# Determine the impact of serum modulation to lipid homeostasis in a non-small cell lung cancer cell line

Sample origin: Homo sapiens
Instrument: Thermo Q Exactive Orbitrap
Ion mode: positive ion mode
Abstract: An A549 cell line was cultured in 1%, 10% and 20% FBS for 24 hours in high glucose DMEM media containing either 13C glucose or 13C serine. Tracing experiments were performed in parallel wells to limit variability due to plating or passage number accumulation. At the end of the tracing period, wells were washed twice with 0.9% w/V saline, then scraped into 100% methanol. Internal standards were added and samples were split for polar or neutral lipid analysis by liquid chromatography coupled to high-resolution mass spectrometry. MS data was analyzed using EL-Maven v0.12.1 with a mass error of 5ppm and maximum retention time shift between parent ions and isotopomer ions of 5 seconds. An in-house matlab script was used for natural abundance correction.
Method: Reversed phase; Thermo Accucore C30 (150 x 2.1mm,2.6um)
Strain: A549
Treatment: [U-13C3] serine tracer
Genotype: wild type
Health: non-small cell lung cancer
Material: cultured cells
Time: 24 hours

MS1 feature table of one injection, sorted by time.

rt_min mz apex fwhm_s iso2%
16.26 796.262 3.2e5 6 -
16.26 339.289 2.1e5 9 -
16.27 729.525 5.4e5 44 -
16.27 776.296 5.3e5 5 -
16.27 776.579 2.7e5 9 -
16.27 758.284 2.4e5 5 -
16.27 819.338 1.0e5 5 -
16.27 831.556 9.9e4 9 -
16.28 800.519 2.0e5 13 -
16.28 798.278 1.8e5 6 -
16.29 830.552 2.0e5 8 -
16.30 804.608 1.0e5 7 -
16.32 1356.797 2.1e5 7 46
16.32 690.506 1.8e5 14 -
16.33 711.875 1.3e5 7 -
16.34 1378.779 3.5e5 6 58
16.34 688.527 1.6e5 14 -
16.36 750.563 3.2e5 10 -
16.36 712.878 1.1e5 6 -
16.36 1210.811 1.0e5 7 -
16.38 516.425 3.4e5 18 -
16.38 738.483 1.4e5 6 -
16.40 716.461 9.2e4 12 -
16.43 744.259 2.9e5 12 43
16.43 864.573 1.5e5 11 -
16.43 1153.717 1.5e5 6 48
16.43 521.381 1.4e5 21 -
16.43 541.290 9.9e4 17 -
16.44 826.534 2.9e5 16 -
16.44 1175.700 1.1e5 6 -
16.44 808.518 9.5e4 7 -
16.45 766.536 6.4e5 9 12
16.45 739.513 1.6e5 7 -
16.45 1170.745 1.2e5 7 -
16.45 517.429 1.1e5 23 -
16.46 709.608 1.7e5 8 -
16.46 814.558 1.4e5 8 -
16.46 791.526 1.3e5 8 -
16.47 876.550 3.2e5 7 -
16.47 480.156 2.7e5 335 -
